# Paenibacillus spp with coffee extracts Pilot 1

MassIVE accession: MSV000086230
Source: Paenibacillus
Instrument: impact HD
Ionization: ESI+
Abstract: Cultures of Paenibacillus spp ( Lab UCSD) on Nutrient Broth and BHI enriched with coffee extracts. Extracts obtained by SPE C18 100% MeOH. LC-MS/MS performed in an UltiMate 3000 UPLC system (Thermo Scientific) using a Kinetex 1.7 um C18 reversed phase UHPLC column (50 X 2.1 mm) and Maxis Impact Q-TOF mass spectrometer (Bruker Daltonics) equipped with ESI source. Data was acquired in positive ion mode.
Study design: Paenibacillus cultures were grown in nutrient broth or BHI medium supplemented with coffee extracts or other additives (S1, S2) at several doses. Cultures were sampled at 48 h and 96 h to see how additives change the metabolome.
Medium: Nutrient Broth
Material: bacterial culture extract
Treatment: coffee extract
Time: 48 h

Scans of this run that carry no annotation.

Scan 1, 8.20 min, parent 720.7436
[104.9630,4]  [172.9596,9]  [240.9527,6]  [254.9686,6]  [409.2636,7]  [438.2908,5]  [467.3098,5]  [525.3499,6]  [554.3701,5]  [554.8702,5]  [583.8888,4]  [685.4374,100]  [686.4403,5]  [709.2343,4]  [709.4912,17]  [709.7361,13]  [709.9874,11]  [720.7430,78]

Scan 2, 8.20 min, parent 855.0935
[172.9579,9]  [493.6586,9]  [779.5335,8]  [816.0493,10]  [837.5694,12]  [837.8215,11]  [838.0695,12]  [838.5668,9]  [840.0803,48]  [840.3338,91]  [840.5826,90]  [840.8369,55]  [841.0792,36]  [841.3334,26]  [841.5944,12]  [842.5535,9]  [851.0794,16]  [851.3378,34]  [851.5915,53]  [851.8417,25]  [851.9487,9]  [852.0878,23]  [852.3333,21]  [852.5891,17]  [852.8299,16]  [853.0807,12]  [853.5652,15]  [855.0955,100]

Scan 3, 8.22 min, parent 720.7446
[172.9591,5]  [240.9528,4]  [254.9683,5]  [612.4169,5]  [670.4537,4]  [685.4399,100]  [709.4848,9]  [709.7367,16]  [709.9924,8]  [720.7426,54]

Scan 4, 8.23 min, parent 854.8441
[687.4432,8]  [724.4977,8]  [757.5287,8]  [808.5479,9]  [816.0522,14]  [837.5715,11]  [837.8226,10]  [838.0620,9]  [838.3210,8]  [839.0521,7]  [840.0789,26]  [840.3326,85]  [840.5804,72]  [840.8370,64]  [841.0853,22]  [841.3395,15]  [841.5872,8]  [851.0912,16]  [851.3392,42]  [851.5863,37]  [851.8381,27]  [852.0869,15]  [852.3279,21]  [852.5816,16]  [852.8345,22]  [853.0829,12]  [853.1608,7]  [854.8446,100]

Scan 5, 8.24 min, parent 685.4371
[685.4368,100]

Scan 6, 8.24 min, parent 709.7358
[240.9507,2]  [351.2165,2]  [380.2345,2]  [389.2426,2]  [435.2801,2]  [438.2826,2]  [467.3029,2]  [495.2631,3]  [496.3267,2]  [551.3262,7]  [552.3329,2]  [583.3903,2]  [607.3900,8]  [608.3905,3]  [609.4025,2]  [612.4057,2]  [641.9381,2]  [663.4546,9]  [664.4595,3]  [670.4578,2]  [694.9736,12]  [695.2256,20]  [695.4735,15]  [695.7283,11]  [695.9769,3]  [706.2267,2]  [706.9839,2]  [709.7355,100]

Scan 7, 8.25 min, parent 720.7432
[685.4372,100]  [686.4394,5]  [709.7373,5]  [720.7435,21]

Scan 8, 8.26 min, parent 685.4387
[685.4380,100]

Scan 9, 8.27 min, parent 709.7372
[438.2805,2]  [439.1994,2]  [495.2606,9]  [496.2572,2]  [496.3269,2]  [525.3467,1]  [525.8494,2]  [532.0223,1]  [551.3284,14]  [552.3333,5]  [554.3710,2]  [583.9009,2]  [607.3917,19]  [608.3961,5]  [609.3990,2]  [641.9391,2]  [663.4544,18]  [664.4576,7]  [665.4528,1]  [694.9752,14]  [695.2259,16]  [695.4769,17]  [695.7329,6]  [695.9824,3]  [706.2286,3]  [706.4848,4]  [706.7287,2]  [709.7366,100]

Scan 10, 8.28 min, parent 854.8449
[493.3288,10]  [685.4418,15]  [686.4351,8]  [687.4454,16]  [771.7807,7]  [816.0584,9]  [816.3240,9]  [825.5747,7]  [837.5630,7]  [837.8221,11]  [838.5649,13]  [840.0898,28]  [840.3352,70]  [840.5856,63]  [840.8348,37]  [841.0814,26]  [841.3290,9]  [841.5771,7]  [851.0859,17]  [851.3391,32]  [851.5913,36]  [851.8387,24]  [852.0925,18]  [852.3301,19]  [852.5846,28]  [852.8308,15]  [853.0853,11]  [854.8455,100]

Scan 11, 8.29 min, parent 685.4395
[685.4390,100]

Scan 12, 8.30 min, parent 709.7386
[254.9720,3]  [409.2596,2]  [438.2919,2]  [467.3134,2]  [495.2657,8]  [496.2685,3]  [496.3242,2]  [525.3547,2]  [551.3271,20]  [552.3325,8]  [554.3706,3]  [583.3943,3]  [607.3912,28]  [608.3975,8]  [609.3968,2]  [612.4122,2]  [663.4559,20]  [664.4633,10]  [665.4648,3]  [694.9765,13]  [695.2278,13]  [695.4813,14]  [695.7272,7]  [695.9822,3]  [706.2309,2]  [706.4792,2]  [706.9918,2]  [709.7386,100]

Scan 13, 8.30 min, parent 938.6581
[117.0651,3]  [240.9525,2]  [273.1529,2]  [278.1796,3]  [467.3056,4]  [496.3188,3]  [525.3500,3]  [554.3742,3]  [554.8749,2]  [583.3957,4]  [583.8930,2]  [612.4067,2]  [685.4359,10]  [686.4432,3]  [699.4762,3]  [757.5132,2]  [840.5778,4]  [840.8256,2]  [898.6379,5]  [898.8774,3]  [899.1334,4]  [918.9769,23]  [919.3123,35]  [919.6439,22]  [919.9807,11]  [920.3160,5]  [934.9825,2]  [938.6577,100]

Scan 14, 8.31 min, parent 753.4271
[88.0816,8]  [685.4401,100]  [686.4426,45]  [687.4487,11]  [709.9893,4]

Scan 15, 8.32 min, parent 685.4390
[685.4386,100]

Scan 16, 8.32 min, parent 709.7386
[380.2395,2]  [409.2636,2]  [495.2631,10]  [496.2651,3]  [496.3297,2]  [525.3527,2]  [551.3301,18]  [552.3360,4]  [553.3394,2]  [583.3925,2]  [607.3915,22]  [608.3950,7]  [609.4007,2]  [612.4171,3]  [641.4388,2]  [663.4570,22]  [664.4596,10]  [665.4636,2]  [670.4578,2]  [694.9758,12]  [695.2273,14]  [695.4772,11]  [695.7225,8]  [695.9767,3]  [706.2245,2]  [706.4778,2]  [706.7435,2]  [709.7377,100]

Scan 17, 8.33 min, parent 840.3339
[175.0139,7]  [176.9956,6]  [438.2818,6]  [473.9756,4]  [612.4109,4]  [685.4406,19]  [686.4431,73]  [687.4435,44]  [688.4490,8]  [757.5258,4]  [772.2894,4]  [801.2963,4]  [804.5504,4]  [819.5652,4]  [825.5748,8]  [825.8213,12]  [826.0754,9]  [826.3278,10]  [826.5712,6]  [826.8208,6]  [827.3193,5]  [837.5735,19]  [837.8175,19]  [838.0721,17]  [838.3299,14]  [838.5694,11]  [838.8039,4]  [840.3362,100]

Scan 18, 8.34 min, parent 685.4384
[685.4379,100]

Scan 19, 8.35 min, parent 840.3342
[104.9650,4]  [175.0135,5]  [176.0452,5]  [176.9942,7]  [409.2599,4]  [415.9321,4]  [454.9682,4]  [473.9746,5]  [554.3757,4]  [685.4360,24]  [686.4418,100]  [687.4438,48]  [688.4471,12]  [787.0383,4]  [825.5790,6]  [825.8207,15]  [826.0739,13]  [826.3228,6]  [826.5644,8]  [837.5684,18]  [837.8196,25]  [838.0692,18]  [838.3262,14]  [838.5744,12]  [838.8053,5]  [840.3332,98]

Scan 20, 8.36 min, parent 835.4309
[685.4380,100]  [686.4413,42]  [687.4445,10]

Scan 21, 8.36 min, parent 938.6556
[278.1758,6]  [380.7420,2]  [409.2647,2]  [467.3037,3]  [496.8285,4]  [525.3412,3]  [554.3692,3]  [583.3841,3]  [612.4175,3]  [641.4307,2]  [641.9417,3]  [685.4385,10]  [686.4379,6]  [840.8395,2]  [896.3704,2]  [898.1249,3]  [898.6208,6]  [898.8770,2]  [899.1208,3]  [918.9709,22]  [919.3142,22]  [919.6420,19]  [919.9718,11]  [920.3153,5]  [921.6342,2]  [935.4014,2]  [935.6442,2]  [938.6577,100]

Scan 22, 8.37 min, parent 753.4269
[88.0818,10]  [685.4376,100]  [686.4410,47]  [687.4452,12]

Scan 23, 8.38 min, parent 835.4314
[685.4374,100]  [686.4420,46]  [687.4468,12]

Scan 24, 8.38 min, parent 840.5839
[175.0132,6]  [176.0459,6]  [176.9935,8]  [467.3095,5]  [473.9748,4]  [583.3979,5]  [670.4561,4]  [685.4386,22]  [686.4417,47]  [687.4430,66]  [688.4464,14]  [709.7393,4]  [757.5240,5]  [815.5579,4]  [825.5857,6]  [825.8279,10]  [826.0737,13]  [826.3262,6]  [826.5674,10]  [827.0578,4]  [837.0735,4]  [837.5729,14]  [837.8156,17]  [838.0731,21]  [838.3243,14]  [838.5703,8]  [839.0608,4]  [840.5833,100]

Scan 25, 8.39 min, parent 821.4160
[158.1311,12]  [685.4377,100]  [686.4413,46]  [687.4452,11]

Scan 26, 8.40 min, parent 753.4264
[88.0812,9]  [685.4384,100]  [686.4410,46]  [687.4445,11]

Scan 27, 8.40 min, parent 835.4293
[685.4371,100]  [686.4415,43]  [687.4425,11]

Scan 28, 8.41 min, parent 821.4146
[158.1315,13]  [685.4370,100]  [686.4406,47]  [687.4415,11]

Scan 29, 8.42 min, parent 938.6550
[177.0995,2]  [278.1792,3]  [380.2404,2]  [409.2599,3]  [438.2807,4]  [467.3083,2]  [467.8093,3]  [496.3239,5]  [525.3480,4]  [554.3655,4]  [612.4067,3]  [641.4327,3]  [670.9637,3]  [685.4374,13]  [686.4368,8]  [687.4469,3]  [840.5743,3]  [896.1152,2]  [898.6323,3]  [898.8768,3]  [918.9738,13]  [919.3053,18]  [919.6426,13]  [919.9762,8]  [920.3056,4]  [934.6559,2]  [936.1470,2]  [938.6559,100]

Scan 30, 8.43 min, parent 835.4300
[685.4362,100]  [686.4404,43]  [687.4435,13]

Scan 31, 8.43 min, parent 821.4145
[158.1312,10]  [685.4364,100]  [686.4398,48]  [687.4410,11]

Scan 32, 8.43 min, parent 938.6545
[175.1115,3]  [273.1521,3]  [278.1769,4]  [380.2366,2]  [409.2621,3]  [467.8028,2]  [496.3243,4]  [525.3480,3]  [554.3694,4]  [583.3932,2]  [612.4127,3]  [641.4293,2]  [685.4356,14]  [686.4385,9]  [687.4507,2]  [855.0956,2]  [898.1234,4]  [898.3835,4]  [898.8766,4]  [911.6364,2]  [918.9724,12]  [919.3049,17]  [919.6403,18]  [919.9723,6]  [920.3080,4]  [920.6421,3]  [935.3897,3]  [938.6530,100]

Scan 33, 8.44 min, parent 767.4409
[102.0989,24]  [685.4366,100]  [686.4404,50]  [687.4412,10]

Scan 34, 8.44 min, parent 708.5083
[351.2186,6]  [415.9342,8]  [438.2791,7]  [467.3008,7]  [495.2593,26]  [496.2641,9]  [496.3283,8]  [525.3518,6]  [551.3264,71]  [552.3245,18]  [554.3679,9]  [583.3879,8]  [583.8936,6]  [607.3890,100]  [608.3932,41]  [612.4135,7]  [641.4345,7]  [663.4553,81]  [664.4573,37]  [665.4632,13]  [694.9749,23]  [695.2219,23]  [695.4751,17]  [695.7217,10]  [705.9890,5]  [706.2373,8]  [706.4788,6]  [706.7353,7]

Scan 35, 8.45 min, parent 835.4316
[685.4377,100]  [686.4415,43]  [687.4433,11]

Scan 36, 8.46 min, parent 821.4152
[158.1314,18]  [685.4387,100]  [686.4401,48]  [687.4433,12]

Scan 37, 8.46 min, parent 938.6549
[117.0637,2]  [278.1783,2]  [380.2416,3]  [409.2623,2]  [438.2830,2]  [496.3189,3]  [525.3449,3]  [583.3896,2]  [612.9213,2]  [685.4352,10]  [686.4456,3]  [728.5063,2]  [787.0681,2]  [840.3427,2]  [854.8369,2]  [898.1328,3]  [898.3867,4]  [898.8804,4]  [899.1221,2]  [918.9761,13]  [919.3102,17]  [919.6387,11]  [919.9794,11]  [920.3151,4]  [935.4011,2]  [935.6511,2]  [935.8875,2]  [938.6562,100]

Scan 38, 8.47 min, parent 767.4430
[102.0995,21]  [685.4371,100]  [686.4410,50]  [687.4446,10]

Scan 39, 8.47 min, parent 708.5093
[409.2609,9]  [467.3039,10]  [473.9735,8]  [495.2585,47]  [496.2646,20]  [525.3441,9]  [551.3259,84]  [552.3257,38]  [553.3309,7]  [554.3722,8]  [554.8751,13]  [583.3962,15]  [607.3907,100]  [608.3952,44]  [609.3914,10]  [621.4221,6]  [663.4550,91]  [664.4592,47]  [665.4648,14]  [670.9501,7]  [694.9783,14]  [695.2285,29]  [695.4741,26]  [695.7281,33]  [699.4781,9]  [705.9803,10]  [706.2394,15]  [706.4844,10]

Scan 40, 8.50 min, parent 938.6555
[278.1813,3]  [409.2552,3]  [447.2904,2]  [467.3058,4]  [496.3179,3]  [525.3403,4]  [583.3849,2]  [583.8986,3]  [612.4075,2]  [612.9172,3]  [670.9511,2]  [685.4369,11]  [686.4438,7]  [699.9772,3]  [854.8452,3]  [898.1132,3]  [898.3860,4]  [898.6258,8]  [898.8701,2]  [918.9756,8]  [919.3105,16]  [919.6418,10]  [919.9793,7]  [920.3144,4]  [920.6444,2]  [935.6349,3]  [935.8959,2]  [938.6561,100]

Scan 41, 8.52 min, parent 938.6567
[278.1756,3]  [380.2371,2]  [409.2580,2]  [467.3064,2]  [525.3472,3]  [554.3682,4]  [583.3914,2]  [612.4193,3]  [670.4639,2]  [685.4365,7]  [686.4452,3]  [699.4800,3]  [854.8505,3]  [855.1049,2]  [898.1147,2]  [898.3827,5]  [898.6224,7]  [898.8864,5]  [899.1269,2]  [911.6328,3]  [918.9737,14]  [919.3092,16]  [919.6353,12]  [919.9782,6]  [920.3076,4]  [923.8995,2]  [935.6450,3]  [938.6551,100]

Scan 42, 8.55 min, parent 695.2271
[104.9621,4]  [176.0445,4]  [176.9928,4]  [186.9773,6]  [226.9328,4]  [240.9557,5]  [254.9700,4]  [380.2417,4]  [409.2638,4]  [415.9344,4]  [437.2711,3]  [438.2759,5]  [467.8056,6]  [525.3401,4]  [525.8366,3]  [543.9996,3]  [554.8686,6]  [612.9067,4]  [670.4529,4]  [693.4853,4]  [695.2245,100]

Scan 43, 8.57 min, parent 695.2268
[158.1309,6]  [172.9575,4]  [175.0124,5]  [186.9762,7]  [240.9537,9]  [247.8196,4]  [438.2856,5]  [447.2869,5]  [467.3015,5]  [467.8174,4]  [496.8274,5]  [554.3835,5]  [559.5110,7]  [607.3913,4]  [612.4120,7]  [615.4851,4]  [693.3842,4]  [693.4895,8]  [695.2254,100]

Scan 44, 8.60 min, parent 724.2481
[685.4373,100]  [686.4402,35]  [687.4450,8]  [709.4850,7]  [709.7357,10]  [709.9854,9]  [710.2330,5]  [720.7437,9]  [720.9939,10]  [721.2427,7]  [724.2469,19]

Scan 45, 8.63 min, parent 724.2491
[685.4382,100]  [686.4423,40]  [687.4454,9]  [709.4848,8]  [709.7354,13]  [709.9882,8]  [710.2399,5]  [720.7447,10]  [720.9965,11]  [721.2460,5]  [724.2476,21]

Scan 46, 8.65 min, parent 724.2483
[685.4380,100]  [686.4423,37]  [687.4447,7]  [709.4852,9]  [709.7369,15]  [709.9877,12]  [710.2381,7]  [720.7447,11]  [720.9959,10]  [721.2432,7]  [724.2495,24]

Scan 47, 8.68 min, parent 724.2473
[685.4377,100]  [686.4415,41]  [687.4434,8]  [709.4834,9]  [709.7371,16]  [709.9871,10]  [710.2381,8]  [720.7433,11]  [720.9929,12]  [721.2456,10]  [721.4926,6]  [724.2464,29]

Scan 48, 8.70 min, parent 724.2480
[685.4366,100]  [686.4412,35]  [687.4423,7]  [709.4857,8]  [709.7357,17]  [709.9876,12]  [710.2382,7]  [720.7441,12]  [720.9931,8]  [721.2446,7]  [724.2452,28]

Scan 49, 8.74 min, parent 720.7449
[496.3282,5]  [496.8274,4]  [554.3743,5]  [685.4371,100]  [686.4410,6]  [709.4807,16]  [709.7350,18]  [709.9850,10]  [720.7417,50]

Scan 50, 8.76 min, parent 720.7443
[380.2364,5]  [685.4374,100]  [686.4399,7]  [709.4839,15]  [709.7377,18]  [709.9868,9]  [720.7440,57]

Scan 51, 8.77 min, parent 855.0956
[512.6713,7]  [551.7061,8]  [815.5607,8]  [815.8002,18]  [816.0585,15]  [826.5644,8]  [837.5683,14]  [837.8144,15]  [838.0655,8]  [838.3196,12]  [840.0825,39]  [840.3353,82]  [840.5861,86]  [840.8371,55]  [841.0818,24]  [841.3395,15]  [851.0910,9]  [851.3423,21]  [851.5861,27]  [851.8359,14]  [851.9507,8]  [852.0836,21]  [852.3290,36]  [852.5803,28]  [852.8295,13]  [853.0841,10]  [853.5779,11]  [855.0955,100]
